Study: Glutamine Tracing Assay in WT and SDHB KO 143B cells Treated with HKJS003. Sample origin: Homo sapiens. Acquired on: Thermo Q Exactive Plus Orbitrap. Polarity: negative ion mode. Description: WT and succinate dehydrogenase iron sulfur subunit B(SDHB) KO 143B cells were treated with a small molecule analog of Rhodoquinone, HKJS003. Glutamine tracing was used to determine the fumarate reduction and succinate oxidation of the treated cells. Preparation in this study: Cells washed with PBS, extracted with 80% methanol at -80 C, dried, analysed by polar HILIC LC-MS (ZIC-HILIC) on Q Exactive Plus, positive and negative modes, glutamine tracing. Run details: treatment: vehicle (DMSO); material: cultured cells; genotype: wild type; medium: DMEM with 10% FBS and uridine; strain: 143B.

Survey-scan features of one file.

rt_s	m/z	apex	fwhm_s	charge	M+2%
118	94.003	4.7e5	16	-	-
118	117.020	3.3e5	19	-	-
118	722.515	3.2e5	11	-	-
118	107.037	2.5e5	6	-	-
118	742.541	2.4e5	19	1	-
118	388.253	2.4e5	8	1	-
118	766.539	1.8e5	7	-	-
118	714.509	1.7e5	10	-	-
118	309.280	1.5e5	10	1	-
118	311.296	1.3e5	10	-	-
118	307.265	1.1e5	9	-	-
118	283.111	1.0e5	7	-	-
118	314.168	1.0e5	12	-	-
118	183.010	9.9e4	6	-	-
118	295.265	9.1e4	9	-	-
118	220.084	8.6e4	13	-	-
118	231.100	8.5e4	12	-	-
118	328.184	8.5e4	10	-	-
118	315.137	7.0e4	6	-	-
118	362.238	6.8e4	9	-	-
118	309.154	9.9e4	11	-	-
119	269.249	4.9e5	11	-	-
119	155.036	2.0e5	42	-	-
119	299.149	1.8e5	11	1	-
119	182.047	1.7e5	43	-	-
119	132.039	1.5e5	16	-	-
119	218.104	1.5e5	38	-	-
119	79.029	1.4e5	46	-	-
119	154.061	1.3e5	20	-	-
119	536.506	9.8e4	13	1	-
119	255.219	7.5e4	16	-	-
119	305.249	7.2e4	9	-	-
119	219.089	7.0e4	6	-	-
120	267.233	5.0e5	9	-	-
120	328.232	7.1e4	9	-	-
121	117.019	3.7e5	4	-	-
121	868.573	2.4e5	13	1	-
121	297.244	2.0e5	11	1	-
121	509.289	1.8e5	9	1	-
121	197.083	1.4e5	14	-	-
